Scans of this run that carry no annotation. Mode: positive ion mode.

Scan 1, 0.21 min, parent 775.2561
ms2 = {163.0597: 0.06, 264.0668: 0.15, 267.0449: 0.14, 272.0628: 0.06, 325.1165: 0.07, 327.0561: 0.08, 353.0929: 0.08, 362.0978: 1.00, 363.0965: 0.06, 365.1126: 0.17, 435.1259: 0.70, 436.1305: 0.06, 489.1021: 0.12, 490.1023: 0.06}

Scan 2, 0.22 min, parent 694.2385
ms2 = {174.0444: 0.04, 183.0502: 0.07, 192.0550: 0.05, 255.0702: 0.14, 264.0766: 0.26, 273.0825: 0.14, 305.0726: 0.10, 336.0962: 0.09, 345.1031: 0.30, 346.1020: 0.07, 354.1083: 1.00, 355.1091: 0.18, 365.0950: 0.08, 425.1146: 0.04}

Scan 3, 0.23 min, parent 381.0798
ms2 = {138.0516: 0.01, 204.0462: 0.03, 381.0797: 1.00}

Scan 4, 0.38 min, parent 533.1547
ms2 = {182.0334: 0.13, 191.0380: 0.37, 200.0448: 0.20, 261.0280: 0.08, 263.0611: 0.20, 272.0643: 0.35, 279.0395: 0.09, 281.0706: 0.22, 321.0474: 0.14, 344.0868: 0.16, 353.0909: 0.46, 362.0966: 1.00, 363.0963: 0.07, 381.0714: 0.06}

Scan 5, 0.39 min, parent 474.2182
ms2 = {86.0971: 0.23, 127.0388: 0.03, 132.0693: 0.13, 132.1014: 1.00, 133.1058: 0.07, 145.0501: 0.11, 221.0171: 0.04}

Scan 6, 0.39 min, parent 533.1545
ms2 = {182.0333: 0.17, 191.0387: 0.34, 200.0443: 0.30, 242.0561: 0.05, 261.0289: 0.08, 263.0594: 0.22, 272.0660: 0.40, 279.0385: 0.12, 281.0703: 0.27, 321.0484: 0.12, 344.0862: 0.13, 353.0915: 0.35, 362.0974: 1.00, 363.0997: 0.10}

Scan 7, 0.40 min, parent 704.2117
ms2 = {145.0500: 0.04, 163.0596: 0.13, 325.1115: 0.05, 353.0908: 0.05, 362.0963: 0.27, 365.1053: 1.00, 366.1094: 0.06}

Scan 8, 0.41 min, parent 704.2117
ms2 = {145.0498: 0.05, 163.0601: 0.13, 325.1132: 0.05, 353.0903: 0.04, 362.0962: 0.27, 365.1053: 1.00, 366.1085: 0.06}

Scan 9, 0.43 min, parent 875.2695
ms2 = {353.0907: 0.06, 362.0967: 1.00, 363.0997: 0.08, 533.1536: 0.11, 533.6537: 0.04}

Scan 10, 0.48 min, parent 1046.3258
ms2 = {163.0609: 0.05, 325.1128: 0.07, 343.1264: 0.04, 362.0967: 1.00, 363.1021: 0.08, 365.1053: 0.19, 533.1542: 0.46, 533.6566: 0.18, 534.1600: 0.06}

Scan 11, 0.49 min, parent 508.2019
ms2 = {103.0541: 0.03, 120.0807: 1.00, 121.0831: 0.10, 131.0507: 0.05, 145.0466: 0.03, 149.0604: 0.06, 166.0857: 0.64, 167.0901: 0.07, 365.1032: 0.11}

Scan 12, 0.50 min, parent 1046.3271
ms2 = {163.0573: 0.05, 325.1134: 0.07, 343.1232: 0.05, 362.0965: 1.00, 363.0968: 0.07, 365.1064: 0.16, 533.1536: 0.41, 533.6550: 0.21, 534.1567: 0.08}

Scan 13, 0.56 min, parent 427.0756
ms2 = {138.0545: 0.09, 158.9968: 0.22, 170.9950: 0.21, 177.0058: 0.24, 185.0119: 0.12, 191.0379: 0.11, 200.0440: 0.08, 201.0076: 0.17, 207.0135: 0.11, 213.0077: 0.13, 219.0142: 0.25, 261.0273: 0.77, 279.0385: 1.00, 280.0528: 0.08}

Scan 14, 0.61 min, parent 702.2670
ms2 = {145.0505: 0.09, 163.0591: 0.33, 200.0408: 0.03, 272.0671: 0.08, 281.0714: 0.08, 325.1130: 0.14, 343.1244: 0.04, 344.0912: 0.04, 353.0918: 0.17, 362.0966: 1.00, 363.1001: 0.06, 365.1043: 0.22}

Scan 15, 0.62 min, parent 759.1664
ms2 = {261.0280: 0.18, 279.0381: 0.26, 297.0550: 0.11, 321.0478: 0.67, 322.0583: 0.12, 393.0726: 0.21, 417.0459: 0.37, 435.0565: 0.47, 436.0621: 0.12, 437.0633: 0.13, 483.1002: 1.00, 484.1045: 0.11, 485.1036: 0.11, 603.1454: 0.31}

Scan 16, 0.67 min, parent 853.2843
ms2 = {204.0865: 0.24, 246.9777: 0.06, 261.0277: 0.05, 362.1005: 0.09, 365.1060: 0.13, 366.1074: 0.07, 382.0044: 0.06, 409.1233: 0.09, 490.1016: 0.06, 511.1624: 1.00, 511.2232: 0.06, 512.1623: 0.18, 518.0884: 0.06, 523.0510: 0.06}

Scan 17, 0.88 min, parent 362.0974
ms2 = {98.9714: 0.28, 100.9907: 0.39, 145.0493: 0.23, 146.0506: 0.32, 161.0152: 0.38, 167.0977: 0.25, 251.9334: 0.46, 263.0430: 0.28, 270.9178: 0.34, 284.1172: 0.39, 321.0531: 0.46, 347.0893: 1.00, 355.0883: 0.23}

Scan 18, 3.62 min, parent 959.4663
ms2 = {183.1485: 0.17, 184.1524: 0.05, 189.1236: 0.09, 211.1449: 0.20, 212.1490: 0.05, 286.1768: 1.00, 287.1787: 0.21, 288.1799: 0.04, 385.2436: 0.07, 858.3918: 0.07, 858.6516: 0.03, 858.9011: 0.06}

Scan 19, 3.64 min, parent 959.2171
ms2 = {171.1227: 0.06, 183.1483: 0.25, 184.1529: 0.04, 189.1207: 0.05, 197.1258: 0.06, 211.1443: 0.22, 212.1458: 0.09, 286.1764: 1.00, 287.1813: 0.11, 385.2434: 0.05, 858.4039: 0.05, 858.6736: 0.04, 858.9194: 0.05, 859.1528: 0.05}

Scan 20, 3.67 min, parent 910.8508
ms2 = {120.0807: 0.07, 183.1502: 0.32, 184.1580: 0.05, 189.0889: 0.04, 189.1242: 0.09, 211.1438: 0.22, 233.1643: 0.28, 261.1591: 0.05, 286.1755: 1.00, 287.1830: 0.13, 373.2446: 0.04, 385.2429: 0.05, 789.4066: 0.07, 901.9042: 0.04}

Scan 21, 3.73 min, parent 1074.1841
ms2 = {130.0538: 0.05, 189.1202: 0.09, 211.1447: 0.24, 286.1766: 1.00, 287.1807: 0.20, 385.2513: 0.11, 401.2392: 0.10, 774.6618: 0.06, 775.3401: 0.08, 845.7043: 0.08, 902.7474: 0.12, 903.0795: 0.09, 940.7872: 0.08, 1049.1812: 0.10}

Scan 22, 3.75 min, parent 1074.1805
ms2 = {183.1497: 0.26, 211.1438: 0.11, 286.1762: 1.00, 287.1744: 0.07, 391.1966: 0.08, 647.2877: 0.09, 751.3092: 0.06, 765.2643: 0.07, 775.3276: 0.06, 846.6979: 0.08, 940.0995: 0.08, 946.4365: 0.07, 973.4272: 0.07, 979.4680: 0.11}

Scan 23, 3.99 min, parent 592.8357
ms2 = {120.0818: 0.32, 129.1033: 0.30, 185.0905: 0.24, 197.1021: 0.21, 214.1288: 0.19, 217.1335: 0.34, 226.1191: 1.00, 244.1661: 0.39, 245.1259: 0.24, 296.1702: 0.20, 339.1984: 0.27, 341.1454: 0.18, 507.2231: 0.23, 582.3602: 0.19}

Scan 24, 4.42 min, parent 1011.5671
ms2 = {169.0954: 0.54, 198.1216: 0.38, 226.1191: 0.96, 240.1730: 0.33, 268.1642: 1.00, 340.1635: 0.32, 367.2337: 0.42, 410.2372: 0.66, 453.2503: 0.40, 523.3274: 0.34, 566.3289: 0.61, 770.4171: 0.49, 776.4651: 0.40, 883.5025: 0.67}

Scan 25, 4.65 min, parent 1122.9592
ms2 = {183.1474: 0.56, 211.1434: 0.67, 226.1172: 1.00, 227.1001: 0.42, 261.1213: 0.36, 268.1614: 0.34, 282.1806: 0.32, 318.1454: 0.33, 340.1652: 0.36, 410.2403: 0.33, 453.2470: 0.50, 473.2377: 0.41, 566.3303: 0.37, 578.2961: 0.34}

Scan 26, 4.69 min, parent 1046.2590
ms2 = {169.0965: 0.47, 169.1310: 0.33, 197.1282: 0.36, 205.0963: 0.31, 211.1429: 0.37, 226.1181: 1.00, 245.1285: 0.41, 268.1648: 0.74, 340.1631: 0.35, 340.1826: 0.34, 367.2318: 0.39, 410.2381: 0.67, 453.2477: 0.37, 566.3300: 0.45}

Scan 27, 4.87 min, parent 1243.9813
ms2 = {183.1474: 0.55, 211.1461: 0.63, 226.1189: 1.00, 268.1651: 0.62, 282.1818: 0.42, 318.1457: 0.62, 340.1599: 0.47, 367.2386: 0.52, 410.2408: 0.64, 437.2155: 0.65, 453.2468: 0.62, 566.3258: 0.54, 584.3036: 0.63, 1167.6205: 0.45}

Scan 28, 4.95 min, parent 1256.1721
ms2 = {169.0951: 0.21, 183.1478: 0.42, 211.1468: 0.40, 226.1182: 1.00, 327.1631: 0.27, 339.2006: 0.25, 367.2328: 0.29, 422.2382: 0.20, 436.2581: 0.33, 453.2393: 0.26, 598.3130: 0.24, 663.4023: 0.19, 697.3691: 0.20, 1059.6169: 0.21}

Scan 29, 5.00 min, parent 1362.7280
ms2 = {183.1474: 0.59, 198.1234: 0.28, 211.1449: 0.42, 226.1189: 1.00, 268.1662: 0.27, 323.1716: 0.31, 367.2329: 0.30, 410.2421: 0.42, 436.2546: 0.46, 453.2398: 0.25, 480.3181: 0.23, 511.2827: 0.28, 624.3669: 0.24, 1059.6202: 0.24}

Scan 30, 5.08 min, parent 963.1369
ms2 = {115.0853: 0.19, 183.1501: 0.49, 198.1239: 0.16, 211.1434: 0.61, 226.1187: 1.00, 226.1533: 0.16, 245.1294: 0.18, 323.1717: 0.21, 327.1649: 0.19, 354.1811: 0.23, 410.2406: 0.20, 436.2515: 0.22, 511.2896: 0.17, 578.3013: 0.18}

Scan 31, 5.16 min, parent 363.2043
ms2 = {183.0694: 0.10, 201.0750: 0.03, 219.0909: 0.16, 237.1013: 1.00, 255.1122: 0.08}

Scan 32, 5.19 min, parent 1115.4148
ms2 = {101.0721: 0.24, 120.0846: 0.18, 183.1489: 0.55, 211.1432: 0.52, 217.1308: 0.18, 226.1201: 1.00, 226.1542: 0.26, 233.1286: 0.20, 245.1279: 0.29, 367.2294: 0.18, 410.2445: 0.28, 436.2504: 0.32, 437.2162: 0.20, 511.2885: 0.27}

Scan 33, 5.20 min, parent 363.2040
ms2 = {123.1149: 0.07, 149.0114: 0.05, 185.9931: 0.06, 191.0193: 0.06, 201.0813: 0.09, 202.0812: 0.04, 219.0901: 0.19, 220.0927: 0.05, 237.1001: 1.00, 238.1034: 0.15, 239.1380: 0.05, 256.1143: 0.06, 261.1120: 0.05, 344.9249: 0.05}

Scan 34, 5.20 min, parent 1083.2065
ms2 = {183.1508: 0.59, 211.1434: 0.32, 226.1175: 1.00, 268.1298: 0.58, 286.1393: 0.45, 323.1735: 0.42, 354.1753: 0.35, 381.2121: 0.42, 399.2224: 0.40, 436.2552: 0.54, 511.2871: 0.26, 598.3007: 0.25, 624.3729: 0.42, 862.4755: 0.25}

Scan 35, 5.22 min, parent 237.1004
ms2 = {112.9905: 0.10, 159.0309: 0.05, 173.0524: 0.07, 178.1260: 0.07, 183.0696: 0.10, 201.0763: 0.11, 202.0897: 0.13, 202.9000: 0.05, 219.0922: 0.41, 219.1821: 0.05, 220.0882: 0.09, 220.2622: 0.05, 221.0925: 0.05, 237.1014: 1.00}

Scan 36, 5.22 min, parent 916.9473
ms2 = {183.1499: 0.45, 197.1276: 0.16, 211.1444: 0.34, 226.1197: 1.00, 282.1808: 0.15, 323.1725: 0.22, 325.1892: 0.15, 327.1661: 0.14, 339.2043: 0.17, 354.1773: 0.25, 436.2569: 0.21, 507.2194: 0.16, 624.3724: 0.20, 640.3729: 0.16}

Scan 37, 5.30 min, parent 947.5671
ms2 = {110.0733: 0.28, 169.1319: 0.25, 183.1486: 0.75, 211.1457: 0.46, 217.1359: 0.23, 226.1195: 1.00, 226.1524: 0.22, 227.1193: 0.28, 268.1669: 0.31, 323.1718: 0.33, 354.1730: 0.26, 367.2298: 0.28, 436.2603: 0.28, 453.2427: 0.27}

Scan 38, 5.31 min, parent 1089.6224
ms2 = {183.1477: 0.36, 211.1451: 0.25, 212.1519: 0.20, 226.1187: 1.00, 268.1284: 0.33, 286.1419: 0.24, 309.1551: 0.21, 323.1736: 0.18, 327.1635: 0.19, 381.2155: 0.26, 436.2569: 0.21, 511.2848: 0.18, 598.3007: 0.17, 624.3680: 0.18}

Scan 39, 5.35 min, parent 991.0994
ms2 = {183.1500: 0.72, 197.1279: 0.29, 198.1251: 0.33, 211.1449: 0.37, 226.1184: 1.00, 242.1510: 0.26, 245.1270: 0.22, 323.1709: 0.37, 354.1776: 0.29, 436.2507: 0.28, 453.2505: 0.25, 598.2944: 0.34, 624.3742: 0.26, 640.3827: 0.27}

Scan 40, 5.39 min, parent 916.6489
ms2 = {110.0724: 0.19, 169.1318: 0.19, 183.1492: 0.51, 198.1246: 0.21, 211.1422: 0.41, 226.1185: 1.00, 226.1580: 0.23, 308.1956: 0.17, 323.1757: 0.34, 354.1747: 0.25, 436.2507: 0.31, 598.3121: 0.22, 624.3729: 0.24, 640.3744: 0.20}

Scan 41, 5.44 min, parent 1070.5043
ms2 = {183.1487: 0.35, 211.1441: 0.56, 226.1187: 1.00, 260.1031: 0.17, 268.1730: 0.17, 327.1688: 0.23, 339.2026: 0.16, 436.2603: 0.30, 444.2500: 0.17, 470.2441: 0.17, 511.2872: 0.20, 549.3295: 0.20, 598.3015: 0.20, 624.3678: 0.29}

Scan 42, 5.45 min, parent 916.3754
ms2 = {115.0871: 0.20, 183.1470: 0.30, 198.1251: 0.25, 211.1444: 0.55, 226.1187: 1.00, 226.1530: 0.22, 233.1315: 0.23, 242.1507: 0.15, 323.1693: 0.24, 327.1683: 0.15, 340.1919: 0.19, 436.2551: 0.17, 624.3725: 0.16, 640.3752: 0.16}

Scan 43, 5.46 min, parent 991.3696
ms2 = {169.0987: 0.25, 183.1496: 0.69, 197.1319: 0.22, 198.1226: 0.30, 211.1441: 0.43, 226.1186: 1.00, 226.1568: 0.29, 227.1204: 0.27, 323.1738: 0.22, 354.1700: 0.26, 436.2452: 0.22, 507.2284: 0.25, 533.3143: 0.27, 624.3793: 0.23}

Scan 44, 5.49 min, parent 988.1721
ms2 = {183.1490: 0.35, 211.1453: 0.24, 226.1192: 1.00, 245.1289: 0.22, 323.1768: 0.21, 354.1744: 0.20, 388.1612: 0.15, 436.2526: 0.28, 440.2524: 0.21, 507.2258: 0.16, 511.2875: 0.19, 624.3687: 0.22, 640.3696: 0.15, 640.8858: 0.15}

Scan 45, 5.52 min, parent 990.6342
ms2 = {183.1483: 0.68, 198.1242: 0.20, 211.1464: 0.27, 226.1177: 1.00, 226.1510: 0.19, 228.1346: 0.19, 323.1680: 0.31, 327.1710: 0.26, 436.2588: 0.45, 470.2604: 0.23, 604.3342: 0.17, 624.3793: 0.22, 640.3708: 0.17, 697.3696: 0.18}

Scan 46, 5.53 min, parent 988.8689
ms2 = {101.0716: 0.35, 110.0735: 0.40, 183.1469: 0.34, 211.1443: 0.64, 226.1183: 1.00, 309.1561: 0.28, 323.1675: 0.30, 339.2040: 0.26, 354.1789: 0.35, 436.2527: 0.27, 453.2413: 0.28, 511.2888: 0.33, 624.3696: 0.29, 640.8821: 0.31}

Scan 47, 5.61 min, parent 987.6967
ms2 = {183.1479: 0.21, 198.1226: 0.39, 217.1329: 0.23, 226.1200: 1.00, 226.1581: 0.14, 230.1093: 0.14, 323.1716: 0.28, 354.1721: 0.15, 436.2578: 0.31, 448.2304: 0.15, 453.2405: 0.18, 511.2879: 0.22, 753.4486: 0.17, 946.5374: 0.18}

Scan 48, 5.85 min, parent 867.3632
ms2 = {185.0968: 0.09, 229.1168: 0.07, 314.1523: 0.07, 332.6996: 0.09, 340.1817: 0.07, 393.2031: 0.08, 437.1970: 0.15, 453.1667: 1.00, 454.1640: 0.21, 456.1670: 0.08, 533.2928: 0.07, 536.0251: 0.07, 667.0176: 0.07, 847.4367: 0.07}

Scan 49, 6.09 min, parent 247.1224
ms2 = {123.0121: 0.09, 124.0851: 0.08, 146.9973: 0.09, 167.0229: 0.08, 187.0577: 0.10, 195.0375: 0.13, 196.1283: 0.10, 199.0572: 0.10, 203.0964: 0.09, 211.0993: 0.25, 229.1074: 0.39, 231.0961: 0.09, 231.1464: 0.16, 247.1198: 1.00}

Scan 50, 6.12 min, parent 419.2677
ms2 = {211.1006: 0.09, 229.1116: 0.17, 247.1221: 0.64, 248.1253: 0.05, 265.1331: 1.00, 266.1346: 0.11, 267.1412: 0.03, 283.1444: 0.08, 284.1497: 0.04, 419.2653: 0.03}

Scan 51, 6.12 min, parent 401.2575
ms2 = {131.0039: 0.03, 211.0339: 0.03, 211.0997: 0.15, 229.1124: 0.13, 231.1192: 0.04, 246.9887: 0.04, 247.1216: 0.60, 248.1218: 0.06, 249.1553: 0.04, 265.1348: 1.00, 266.1365: 0.10, 283.1439: 0.06, 309.1751: 0.06}

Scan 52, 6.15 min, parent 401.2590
ms2 = {167.0284: 0.07, 211.0985: 0.13, 229.1096: 0.24, 247.1226: 0.84, 248.1269: 0.11, 249.1578: 0.14, 254.3204: 0.07, 265.1325: 1.00, 266.1366: 0.08, 283.1434: 0.15, 284.1449: 0.11, 300.9935: 0.12, 327.1839: 0.13, 361.1848: 0.08}

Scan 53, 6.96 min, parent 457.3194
ms2 = {239.1319: 0.12, 257.1425: 0.18, 275.1530: 1.00, 276.1558: 0.10, 293.1646: 0.38, 294.1684: 0.04, 311.1719: 0.07}

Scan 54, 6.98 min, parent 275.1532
ms2 = {128.9847: 0.03, 138.0748: 0.02, 140.9986: 0.02, 147.0491: 0.02, 149.0226: 0.03, 165.0258: 0.02, 229.1131: 0.02, 239.1307: 0.26, 240.1327: 0.05, 241.1644: 0.03, 243.1292: 0.02, 257.1417: 0.25, 258.1496: 0.09, 275.1539: 1.00}

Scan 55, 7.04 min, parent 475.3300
ms2 = {138.9953: 0.03, 149.0984: 0.03, 239.1333: 0.14, 239.3015: 0.04, 251.0555: 0.03, 257.1428: 0.27, 258.1444: 0.06, 275.1531: 1.00, 275.2633: 0.05, 276.1571: 0.11, 293.1637: 0.41, 294.1718: 0.03, 309.0221: 0.03, 389.0996: 0.03}

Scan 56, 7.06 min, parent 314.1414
ms2 = {91.0573: 0.07, 105.0345: 0.09, 147.1129: 0.09, 161.1292: 0.06, 163.9584: 0.07, 189.0054: 0.07, 239.1312: 0.17, 255.1021: 0.06, 257.1464: 0.21, 269.0847: 0.07, 271.0985: 0.09, 275.1530: 1.00, 293.1638: 0.33, 311.1741: 0.07}

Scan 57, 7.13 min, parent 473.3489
ms2 = {112.0282: 0.53, 131.0025: 0.32, 149.0148: 0.12, 167.0235: 0.21, 217.1253: 0.51, 223.0486: 1.00, 267.1656: 0.17, 285.1736: 0.21, 303.1836: 0.69, 304.1837: 0.12, 322.2294: 0.21, 359.2071: 0.29, 377.2199: 0.27, 378.2233: 0.13}

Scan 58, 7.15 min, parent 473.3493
ms2 = {95.0894: 0.12, 112.0279: 0.44, 131.0015: 0.11, 149.0185: 0.13, 167.0216: 0.25, 217.1247: 0.16, 223.0513: 1.00, 285.1765: 0.35, 303.1847: 0.62, 321.1949: 0.12, 322.2206: 0.17, 341.1975: 0.18, 359.2103: 0.23, 377.2183: 0.21}

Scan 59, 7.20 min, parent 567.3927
ms2 = {265.1525: 0.08, 267.1637: 0.08, 268.1650: 0.12, 283.1617: 0.18, 285.1757: 0.23, 301.1690: 0.42, 302.1756: 0.09, 303.1852: 1.00, 304.1874: 0.21, 321.1977: 0.13, 322.1968: 0.06, 341.1950: 0.07, 359.2097: 0.08, 567.3904: 0.24}

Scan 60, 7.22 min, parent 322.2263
ms2 = {95.0872: 0.20, 112.0269: 0.11, 112.9904: 0.14, 131.0033: 0.36, 149.0102: 0.33, 167.0231: 0.34, 223.0499: 0.30, 267.1659: 0.15, 285.1751: 0.39, 301.1679: 0.08, 303.1848: 1.00, 304.1907: 0.33, 305.1865: 0.08, 307.1783: 0.09}

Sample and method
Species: Homo sapiens
Instrument: maXis
Material: breast milk
Clinical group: healthy
Method: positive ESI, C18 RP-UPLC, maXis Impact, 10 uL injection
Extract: methanol-water (4:1)
Repository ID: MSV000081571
